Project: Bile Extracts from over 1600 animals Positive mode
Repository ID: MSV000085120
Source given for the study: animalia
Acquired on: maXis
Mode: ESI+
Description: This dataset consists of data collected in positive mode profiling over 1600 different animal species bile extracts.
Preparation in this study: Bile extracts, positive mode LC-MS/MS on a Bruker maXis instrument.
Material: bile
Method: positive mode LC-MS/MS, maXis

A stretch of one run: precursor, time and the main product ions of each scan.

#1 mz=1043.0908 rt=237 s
Low abundance, below 10%	337.2512 460.2398 464.2689 478.2592 482.2826 496.2762 500.2809 514.2843 518.3019 520.2599 533.2988 540.2779 1013.5738 1034.5887
Less abundant, 10-40%	463.2656 481.2804 499.2904 517.3010 532.2943 539.2834 1032.6031 1033.5927
Abundant, above 40% of base peak	462.2668 480.2775 498.2856 516.3015 538.2797 1031.5951

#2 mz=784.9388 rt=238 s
Low abundance, below 10%	319.2413 338.2569 395.2524 413.2657 464.2689 478.2582 481.2858 482.2796 499.2790 516.2993 521.2744 540.2794
Less abundant, 10-40%	337.2499 463.2712 480.2766 498.2862 502.2564 520.2701 539.2817
Abundant, above 40% of base peak	462.2662 538.2824

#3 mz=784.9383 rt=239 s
Low abundance, below 10%	338.2509 413.2626 481.2791 484.2541 499.2874 503.2592 516.2957 521.2753
Less abundant, 10-40%	337.2511 463.2705 464.2679 480.2764 498.2878 502.2612 520.2702 539.2831 540.2794
Abundant, above 40% of base peak	462.2650 538.2798

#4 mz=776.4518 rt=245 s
Low abundance, below 10%	338.2544 464.2661 482.2772 499.2907
Less abundant, 10-40%	337.2509 463.2690 481.2798 498.2870 516.2971
Abundant, above 40% of base peak	462.2654 480.2760

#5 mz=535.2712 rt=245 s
Low abundance, below 10%	199.1475 208.0632 209.1324 213.1663 227.1373 227.1736 241.1952 462.1606 481.2774 501.2220 518.2283
Less abundant, 10-40%	126.0206 148.0027 319.2428 338.2525 395.2516 413.2654 463.2684 464.2713 480.2783 484.2501 500.2173 502.2617 520.2655
Abundant, above 40% of base peak	337.2501 462.2650

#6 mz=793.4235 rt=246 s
Low abundance, below 10%	338.2501 481.2790 499.2858 516.2877 518.2260 520.2725 539.2924 554.2400
Less abundant, 10-40%	337.2484 463.2676 464.2710 480.2769 498.2852 500.2168 538.2809
Abundant, above 40% of base peak	462.2675

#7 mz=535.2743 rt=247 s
Low abundance, below 10%	199.1466 209.1314 213.1619 227.1417 464.2303 464.2638 481.2824 485.2401 501.2219 518.2281
Less abundant, 10-40%	126.0200 148.0033 208.0638 319.2421 337.2513 338.2572 395.2563 413.2642 463.2675 480.2744 484.2488 500.2065 502.2590 520.2700
Abundant, above 40% of base peak	462.2653

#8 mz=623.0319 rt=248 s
Low abundance, below 10%	269.9351 287.9456 289.9388 290.9249 291.9406 309.9489 329.9570 333.9478 351.9592 353.9534 373.9618 391.9754 395.9697 457.9815 478.9872 559.0188
Less abundant, 10-40%	331.9550 393.9689 413.9766 415.9728 455.9869 475.9941 541.0090 558.0178
Abundant, above 40% of base peak	477.9899 540.0055 623.0325

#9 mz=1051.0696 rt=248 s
Low abundance, below 10%	337.2474 463.2181 464.2708 478.2586 482.2827 500.2654 518.2993 520.2613 532.2900 533.3270 554.2575 1034.5312 1034.5787
Less abundant, 10-40%	463.2692 481.2781 499.2871 517.2917 539.2863 1031.5939 1032.5916 1033.5050 1033.5471 1033.5934
Abundant, above 40% of base peak	462.2648 480.2770 498.2856 516.2922 538.2794

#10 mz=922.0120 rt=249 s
Low abundance, below 10%	209.1372 255.1174 302.1114 337.2414 364.2148 410.1754 411.1382 411.2058 462.2049 463.2495 480.2635 481.2787 498.2929 499.2845 516.2999 677.9705 789.9492
Less abundant, 10-40%	301.1195 462.2585
Abundant, above 40% of base peak	922.0131

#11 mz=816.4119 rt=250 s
Low abundance, below 10%	256.1171 283.1070 462.2622
Less abundant, 10-40%	255.1116 302.1195
Abundant, above 40% of base peak	301.1173

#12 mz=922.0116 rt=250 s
Low abundance, below 10%	254.9585 255.1074 283.1129 302.1046 303.1080 319.2100 337.2508 338.2386 352.1305 410.1620 463.2686 464.2597 480.2804 481.2050 481.2890 493.2639 498.2759 498.3073 516.2977 789.9926
Less abundant, 10-40%	301.1176 462.2703
Abundant, above 40% of base peak	922.0111

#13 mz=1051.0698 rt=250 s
Low abundance, below 10%	337.2534 464.2606 482.2782 500.2911 520.2593 532.2899 533.3087 540.2726 1033.5275 1033.5928
Less abundant, 10-40%	463.2699 481.2794 499.2868 517.3029 539.2844 1031.5857 1032.6084
Abundant, above 40% of base peak	462.2661 480.2761 498.2886 516.2998 538.2799

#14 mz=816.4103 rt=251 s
Low abundance, below 10%	283.1101 462.2627
Less abundant, 10-40%	255.1114 302.1206
Abundant, above 40% of base peak	301.1172

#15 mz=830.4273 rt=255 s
Low abundance, below 10%	227.1159 255.1115 269.1279 270.1111 288.1412 298.1188 319.2452 338.2529 464.2679 480.2792
Less abundant, 10-40%	287.1399 297.1203 316.1340 337.2534 463.2683
Abundant, above 40% of base peak	315.1320 462.2626

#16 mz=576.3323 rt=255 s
Low abundance, below 10%	126.0198 199.1404 209.1328 211.1457 227.1781 229.1592 243.1787 352.1534 368.1870 464.2734
Less abundant, 10-40%	208.0645 227.1377 319.2387 338.2573 463.2650 480.2730
Abundant, above 40% of base peak	337.2528 462.2673

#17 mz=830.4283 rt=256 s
Low abundance, below 10%	255.1097 269.1193 270.1165 288.1410 298.1210 315.0527 319.2171 462.1708
Less abundant, 10-40%	227.1137 287.1345 297.1203 316.1328 337.2493 463.2541 480.2818
Abundant, above 40% of base peak	315.1318 462.2609

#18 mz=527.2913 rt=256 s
Low abundance, below 10%	126.0198 199.1455 208.0631 227.1795 241.1914 320.2445 396.2520 414.2722 464.2704 474.2492 481.2807 521.2694 522.2443
Less abundant, 10-40%	148.0030 227.1440 319.2442 338.2588 395.2574 413.2611 463.2715 480.2822 484.2499 485.2516 503.2567 520.2646
Abundant, above 40% of base peak	337.2509 462.2661 502.2579

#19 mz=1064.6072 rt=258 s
Low abundance, below 10%	337.2461 397.3126 415.3180 464.2675 469.3577 480.2121 482.2771 500.2882 517.2991 554.2481 560.2537 984.6498
Less abundant, 10-40%	463.2682 481.2840 499.2899 516.2966 538.2805
Abundant, above 40% of base peak	462.2646 480.2759 498.2887

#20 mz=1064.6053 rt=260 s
Low abundance, below 10%	397.3081 469.3532 482.2788 500.2157 517.3026 539.2791 560.2616 984.6531
Less abundant, 10-40%	337.2481 415.3167 463.2697 464.2682 481.2835 498.2880 499.2928 516.2985 538.2827
Abundant, above 40% of base peak	462.2673 480.2768

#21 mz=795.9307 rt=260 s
Low abundance, below 10%	395.2569 413.2712 465.2802 481.2789 482.2772 484.2499 499.3021 502.2559 516.2894 518.1895 520.2284 521.2811 538.1675 540.2803 554.2555 561.2731
Less abundant, 10-40%	337.2553 462.1807 463.2718 464.2643 480.2763 498.2926 500.2142 520.2716 539.2856 560.2611
Abundant, above 40% of base peak	462.2670 538.2819

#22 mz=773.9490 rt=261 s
Low abundance, below 10%	499.2918 516.2983
Less abundant, 10-40%	337.2516 463.2691 464.2692 480.2755 481.2783 498.2860
Abundant, above 40% of base peak	462.2661

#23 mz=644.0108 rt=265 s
Low abundance, below 10%	129.0655 148.0056 183.1164 209.0854 217.1020 218.0427 227.1118 263.0309 274.1818 297.1207 301.1458 319.2337 337.2505 339.1087 451.2051 462.1960 480.2734 505.2603 536.2060 556.2797 571.2545 572.2642 582.3774 600.2455
Less abundant, 10-40%	555.2469 556.2340 644.0056
Abundant, above 40% of base peak	554.2484

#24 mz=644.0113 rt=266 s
Low abundance, below 10%	114.0449 197.1325 218.1293 238.1995 274.1062 293.1550 298.1142 376.1741 398.0966 462.2646 484.1199 529.1816 555.1089 556.2562 564.2467 572.2232 582.2195 582.3851 604.2210 626.2646
Less abundant, 10-40%	297.1144 554.1704 555.2316 560.2711 572.2640 603.2413 644.0178
Abundant, above 40% of base peak	554.2491

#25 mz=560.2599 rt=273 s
Low abundance, below 10%	102.0583 104.0902 109.0820 110.1066 126.0223 157.0963 159.1128 163.1151 165.1304 173.1326 213.1676 215.1713 241.1991 241.9987 248.1002 253.1958 255.1008 277.2096 301.1257 337.2437 393.3011 412.2942 438.3116 524.2040 525.2474 558.2383
Less abundant, 10-40%	411.3168
Abundant, above 40% of base peak	560.2557

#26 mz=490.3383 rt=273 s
Low abundance, below 10%	273.1272 431.2986
Less abundant, 10-40%	413.2627 430.2916 470.2835
Abundant, above 40% of base peak	488.2942

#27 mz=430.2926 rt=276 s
Low abundance, below 10%	95.0730 107.0843 117.0678 119.0889 120.9928 125.0889 140.0178 143.1098 144.0653 148.0884 162.0204 165.1278 168.1725 175.0828 193.1896 197.1403 212.1025 219.1263 226.1051 231.1698 235.1487 239.1863 251.1954 253.0848 267.1936 323.2017
Less abundant, 10-40%	428.2803
Abundant, above 40% of base peak	430.2885

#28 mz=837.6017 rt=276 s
Low abundance, below 10%	255.1140 337.2217 432.2301 432.2974 444.3296 448.3047 495.3001 538.2522 554.2490 555.2247 576.2603 593.2440
Less abundant, 10-40%	373.2974 430.2294 431.2928 560.2631
Abundant, above 40% of base peak	430.2921

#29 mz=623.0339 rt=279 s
Low abundance, below 10%	269.9335 287.9464 289.9417 291.9385 311.9463 333.9512 351.9554 353.9540 371.9678 395.9671 457.9831 478.9795
Less abundant, 10-40%	331.9521 393.9681 413.9783 415.9717 455.9899 475.9931 541.0104 558.0126
Abundant, above 40% of base peak	477.9887 540.0049 623.0314

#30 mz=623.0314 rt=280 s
Low abundance, below 10%	269.9404 287.9408 289.9435 290.9317 349.9656 391.9802 395.9688 457.9873 478.9880 527.4496 559.0180
Less abundant, 10-40%	331.9507 351.9524 393.9693 413.9709 415.9721 455.9872 475.9927 477.9887 541.0082 558.0190
Abundant, above 40% of base peak	540.0065 623.0332

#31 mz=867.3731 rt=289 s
Low abundance, below 10%	270.1328 271.0884 333.1669 337.2134 338.0923 417.3327 430.2552 461.1978 475.3156 487.3191 537.2312 571.2485 577.3000 581.1370 582.2437 589.2855 600.2617 807.2986
Less abundant, 10-40%	269.1234 581.2516
Abundant, above 40% of base peak	867.3764

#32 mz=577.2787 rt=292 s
Low abundance, below 10%	99.0593 133.0986 147.9830 148.0058 209.1265 213.1562 227.1389 301.1205 337.2473 338.2607 368.1770 377.2810 399.3292 457.3166 462.2578 463.2734 475.3304 525.2625 541.2715 541.3210 542.2928 543.2823 554.2253 560.2837 575.2479
Less abundant, 10-40%	142.9352 524.2769
Abundant, above 40% of base peak	577.2786

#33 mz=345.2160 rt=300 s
Low abundance, below 10%	149.0675 160.0664 162.0623 170.0585 172.0420 173.0471 174.0719 175.0794 186.0808 187.0900 201.0652 201.0996 207.0706 215.0903 220.0740 327.0838
Less abundant, 10-40%	146.0582 147.0552 173.0722 184.0761 185.0763 206.0649 216.0662 219.0719 284.1986 286.1941
Abundant, above 40% of base peak	285.1944 345.2141

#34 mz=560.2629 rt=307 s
Low abundance, below 10%	112.0414 135.1163 137.1260 142.9348 144.0986 146.0305 149.0971 151.1160 164.0348 193.2049 235.2123 236.2243 251.1683 279.1053 299.1539 301.1343 328.2248 337.1140 337.1790 337.2400 400.0696 407.2733 480.2755 554.2436 556.2605 558.2281 558.2643
Abundant, above 40% of base peak	560.2612

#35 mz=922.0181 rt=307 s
Low abundance, below 10%	104.1109 140.0623 219.2478 245.0786 302.1615 314.1080 337.2520 399.2689 412.9425 462.2677 484.2618 560.2410 560.2861 561.2446 562.2532 596.2515 648.3816 653.2167 713.0692 729.1803 835.6655
Less abundant, 10-40%	301.1373
Abundant, above 40% of base peak	922.0189

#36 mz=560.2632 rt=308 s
Low abundance, below 10%	117.0717 130.0462 144.0998 150.0629 173.1345 184.0687 211.1469 214.1189 250.1835 254.1951 274.0792 297.1104 299.1072 304.9153 309.1902 337.2286 339.2514 356.2502 377.1371 431.3118 454.6915 463.2926 524.2623 542.2469 554.2028 554.2443 558.2565
Abundant, above 40% of base peak	560.2617

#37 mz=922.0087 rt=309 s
Low abundance, below 10%	135.0017 297.1245 488.0782 498.3217 560.1956 561.2474 591.3079 677.8719 746.2228 821.4416 868.7543 888.8701 914.4056
Less abundant, 10-40%	301.1419 462.2754 560.2635
Abundant, above 40% of base peak	922.0117

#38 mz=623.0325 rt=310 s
Low abundance, below 10%	204.9730 248.9805 269.9384 287.9455 289.9446 290.9286 291.9402 292.9275 333.9525 353.9571 373.9623 395.9612 416.9635 457.9852 478.9935 559.0208
Less abundant, 10-40%	331.9512 351.9607 393.9709 413.9766 415.9724 455.9897 475.9952 541.0135 558.0182
Abundant, above 40% of base peak	477.9875 540.0063 623.0315

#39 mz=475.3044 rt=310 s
Low abundance, below 10%	99.0577 198.1066 201.0119 215.9886 227.1208 238.0886 243.0920 253.1113 269.1079 294.1635 299.1408 299.1983 328.1439 358.1594 386.0913 390.1537 390.1897 391.2086 399.2588 413.2582 432.1889 450.1513
Less abundant, 10-40%	271.1058 318.1608 450.2014 460.1856
Abundant, above 40% of base peak	297.1259 475.3021

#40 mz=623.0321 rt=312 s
Low abundance, below 10%	269.9395 289.9423 290.9179 291.9391 311.9401 329.9601 331.9536 333.9470 351.9542 353.9492 373.9687 393.9184 395.9565 457.9771 478.9871 494.0090 495.9989 539.8939
Less abundant, 10-40%	393.9726 413.9787 415.9710 455.9895 475.9960 477.9886 541.0058 558.0137
Abundant, above 40% of base peak	540.0042 623.0327

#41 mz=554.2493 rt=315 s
Less abundant, 10-40%	130.0559 214.1584 301.1445 498.2354
Abundant, above 40% of base peak	96.0780 142.0730 148.0024 164.9125 185.1284 193.0999 196.9821 299.0576 327.0631 379.1237 400.1534 426.3065 475.3369 484.2093 484.2532 485.2467 485.3292 500.2138 511.2914 518.2161 536.2177 536.2961 537.2523 552.2407

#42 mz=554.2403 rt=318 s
Low abundance, below 10%	104.0871 184.0450 245.1806 336.1079 337.0034 379.1638 393.2433 405.1729 429.2672 455.3187 456.3051 458.3114 475.3162 476.3412 482.2342 488.1500 502.1688 502.2666 524.2133 538.2903 538.3378 552.1484
Less abundant, 10-40%	104.1066 148.0051 184.0715 475.3518 536.2244
Abundant, above 40% of base peak	554.2464

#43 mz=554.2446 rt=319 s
Low abundance, below 10%	125.0007 145.0999 146.0886 147.0785 159.1180 184.0757 184.2019 208.0421 227.1180 254.0556 267.1011 357.2136 412.2628 475.3366 479.1385 484.2504 500.2200 502.2632 513.1963 518.1926 538.2797 538.3499
Less abundant, 10-40%	104.1041 148.0047 518.2255 536.2177 536.2480
Abundant, above 40% of base peak	554.2409

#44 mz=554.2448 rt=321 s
Low abundance, below 10%	104.1086 134.9812 148.0061 201.1324 212.1619 222.1426 241.1611 290.1326 357.0063 395.2621 413.2233 463.2083 473.2761 473.3175 493.2710 494.1558 518.2277 537.2247
Less abundant, 10-40%	184.0716 475.3494 536.2221
Abundant, above 40% of base peak	554.2476

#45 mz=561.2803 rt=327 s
Low abundance, below 10%	142.8854 144.9338 152.0136 183.9570 184.0785 199.1449 215.1778 439.2915 441.3271 459.3445 484.3891 526.3112 558.2396 559.2582
Abundant, above 40% of base peak	142.9365 561.2808

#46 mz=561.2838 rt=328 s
Low abundance, below 10%	114.0552 119.0670 136.0079 140.0618 147.9983 184.0636 211.0687 233.0826 245.1213 249.0216 256.8178 284.1986 297.1226 349.0771 365.1559 394.4795 426.1948 441.3287 493.2617 558.2296
Abundant, above 40% of base peak	142.9378 561.2838

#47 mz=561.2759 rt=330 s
Low abundance, below 10%	161.0972 184.0791 189.1210 213.1636 243.1847 249.0902 255.1619 265.0963 295.0025 405.3151 558.2488 558.2930 559.3512
Abundant, above 40% of base peak	142.9382 561.2761

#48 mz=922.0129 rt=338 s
Low abundance, below 10%	105.1121 134.9938 135.0082 138.0676 184.0719 434.2126 577.2050 606.7745 704.3170 725.5201 789.9922 790.9859
Less abundant, 10-40%	301.1350 560.2614
Abundant, above 40% of base peak	922.0120

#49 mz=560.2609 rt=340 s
Low abundance, below 10%	101.0658 104.0836 138.0974 141.0822 148.0048 216.9790 217.0586 245.0491 457.1895 501.1781 502.2413 536.2318 557.3472 558.2682
Abundant, above 40% of base peak	560.2663

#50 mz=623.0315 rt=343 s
Low abundance, below 10%	125.9919 247.9284 269.9384 287.9473 289.9450 291.9353 292.9244 311.9426 333.9448 349.9642 351.9477 352.9442 353.9573 395.9662 457.9887 475.9472 559.0278
Less abundant, 10-40%	331.9545 393.9674 413.9766 415.9663 455.9886 475.9943 541.0148
Abundant, above 40% of base peak	477.9882 540.0029 558.0131 623.0313

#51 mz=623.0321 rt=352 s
Low abundance, below 10%	245.9342 247.9285 269.9312 287.9424 289.9480 292.9182 311.9446 329.9599 333.9428 351.9608 353.9557 373.9587 457.9796 541.0106 559.0241 583.2493
Less abundant, 10-40%	297.1220 331.9522 339.1679 393.9709 413.9794 415.9743 455.9874 475.9972 558.0181
Abundant, above 40% of base peak	477.9905 540.0073 623.0319
